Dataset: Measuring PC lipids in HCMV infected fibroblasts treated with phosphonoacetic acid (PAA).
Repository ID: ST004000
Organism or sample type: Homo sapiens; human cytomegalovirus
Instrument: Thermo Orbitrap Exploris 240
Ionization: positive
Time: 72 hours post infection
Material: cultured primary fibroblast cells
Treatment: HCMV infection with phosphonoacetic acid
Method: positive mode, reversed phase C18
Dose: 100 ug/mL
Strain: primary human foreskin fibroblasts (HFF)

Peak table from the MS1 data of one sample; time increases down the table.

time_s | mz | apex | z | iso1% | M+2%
415 | 769.4963 | 2.2e5 | - | - | -
415 | 332.3313 | 1.8e5 | - | - | -
415 | 688.5270 | 1.6e5 | - | - | -
415 | 628.5510 | 1.8e5 | - | - | -
415 | 624.2356 | 1.1e5 | - | - | -
416 | 714.5069 | 4.9e5 | - | - | -
416 | 888.4948 | 4.3e5 | - | - | -
416 | 586.5041 | 3.1e5 | - | - | -
416 | 832.5083 | 2.9e5 | - | - | -
416 | 894.6059 | 1.3e5 | - | - | -
417 | 734.4708 | 3.5e5 | - | - | -
417 | 751.5683 | 3.5e5 | - | - | -
417 | 436.3251 | 2.6e5 | - | - | -
417 | 202.1802 | 2.0e5 | - | - | -
417 | 662.5123 | 1.8e5 | - | - | -
417 | 610.6237 | 1.4e5 | - | - | -
418 | 834.5252 | 6.1e5 | - | - | -
418 | 737.5891 | 4.2e5 | - | - | -
418 | 790.5512 | 2.3e5 | - | - | -
418 | 415.2727 | 1.9e5 | - | - | -
418 | 317.2411 | 1.9e5 | - | - | -
419 | 764.5741 | 5.7e5 | - | - | -
419 | 668.6183 | 2.3e5 | - | - | -
419 | 767.5381 | 2.3e5 | - | - | -
421 | 933.5448 | 6.9e5 | - | - | -
421 | 685.2034 | 4.0e5 | - | - | -
421 | 214.2166 | 2.0e5 | - | - | -
424 | 692.5160 | 6.8e5 | - | - | -
425 | 915.5947 | 6.9e5 | - | - | -
425 | 1439.0869 | 6.7e5 | - | - | -
425 | 1488.0993 | 6.2e5 | - | - | -
425 | 714.5426 | 6.2e5 | - | - | -
426 | 858.5257 | 6.9e5 | - | - | -
426 | 829.5557 | 5.9e5 | - | - | -
427 | 891.5925 | 5.5e5 | - | - | -
429 | 920.6227 | 6.4e5 | - | - | -
429 | 768.0450 | 5.5e5 | - | - | -
430 | 1517.1357 | 6.4e5 | - | - | -
430 | 1514.1146 | 5.9e5 | - | - | -
430 | 913.5764 | 5.0e5 | - | - | -
432 | 1358.8353 | 5.7e5 | - | - | -
433 | 940.5259 | 6.6e5 | 1 | 45 | -
433 | 820.5241 | 5.4e5 | - | - | -
434 | 804.4936 | 4.8e5 | - | - | -
434 | 1525.1059 | 3.9e5 | - | - | -
434 | 826.6031 | 3.4e5 | - | - | -
434 | 715.5459 | 2.9e5 | - | - | -
434 | 256.0461 | 2.7e5 | - | - | -
435 | 698.5122 | 6.4e5 | - | - | -
435 | 867.6581 | 4.6e5 | - | - | -
435 | 832.2397 | 3.6e5 | - | - | -
435 | 865.5292 | 3.0e5 | - | - | -
435 | 849.6318 | 2.6e5 | - | - | -
435 | 1556.0874 | 2.5e5 | - | - | -
436 | 1541.1356 | 4.8e5 | - | - | -
436 | 810.5015 | 4.4e5 | - | - | -
437 | 854.5672 | 5.0e5 | - | - | -
437 | 750.5857 | 4.8e5 | - | - | -
437 | 520.3989 | 1.7e5 | - | - | -
437 | 1106.7574 | 5.2e5 | - | - | -
437 | 752.5200 | 4.2e5 | - | - | -
437 | 828.5151 | 4.1e5 | - | - | -
437 | 719.6053 | 4.0e5 | - | - | -
437 | 848.5415 | 3.7e5 | - | - | -
437 | 696.4939 | 3.1e5 | - | - | -
437 | 892.6827 | 2.6e5 | - | - | -
439 | 846.5418 | 5.2e5 | - | - | -
439 | 1128.7379 | 4.6e5 | 1 | 69 | -
439 | 862.5558 | 3.9e5 | - | - | -
439 | 686.2012 | 3.3e5 | - | - | -
439 | 760.2209 | 3.1e5 | - | - | -
440 | 558.4725 | 6.0e5 | - | - | -
440 | 430.2433 | 4.3e5 | - | - | -
440 | 966.5418 | 3.6e5 | - | - | -
440 | 257.1875 | 2.1e5 | - | - | -
441 | 685.2030 | 3.5e5 | - | - | -
441 | 214.2165 | 2.8e5 | - | - | -
441 | 731.5808 | 2.2e5 | - | - | -
442 | 792.4915 | 4.6e5 | - | - | -
443 | 694.5649 | 3.5e5 | - | - | -
444 | 762.4820 | 6.3e5 | - | - | -
444 | 775.5947 | 5.9e5 | - | - | -
444 | 200.2009 | 3.8e5 | - | - | -
445 | 1508.0960 | 6.2e5 | - | - | -
445 | 820.5849 | 4.7e5 | - | - | -
445 | 673.5432 | 3.8e5 | - | - | -
445 | 310.2308 | 3.4e5 | - | - | -
446 | 816.6075 | 5.9e5 | - | - | -
446 | 817.6106 | 5.3e5 | - | - | -
446 | 1465.0421 | 4.1e5 | - | - | -
447 | 740.5534 | 6.2e5 | - | - | -
448 | 684.4545 | 5.9e5 | - | - | -
448 | 856.5815 | 4.7e5 | - | - | -
449 | 1524.0862 | 4.9e5 | - | - | -
450 | 1479.1197 | 5.7e5 | - | - | -
451 | 848.6925 | 4.8e5 | - | - | -
452 | 235.1692 | 4.9e5 | - | - | -
453 | 1532.1604 | 6.8e5 | - | - | -
455 | 861.6197 | 6.4e5 | - | - | -
458 | 339.3449 | 5.0e5 | - | - | -
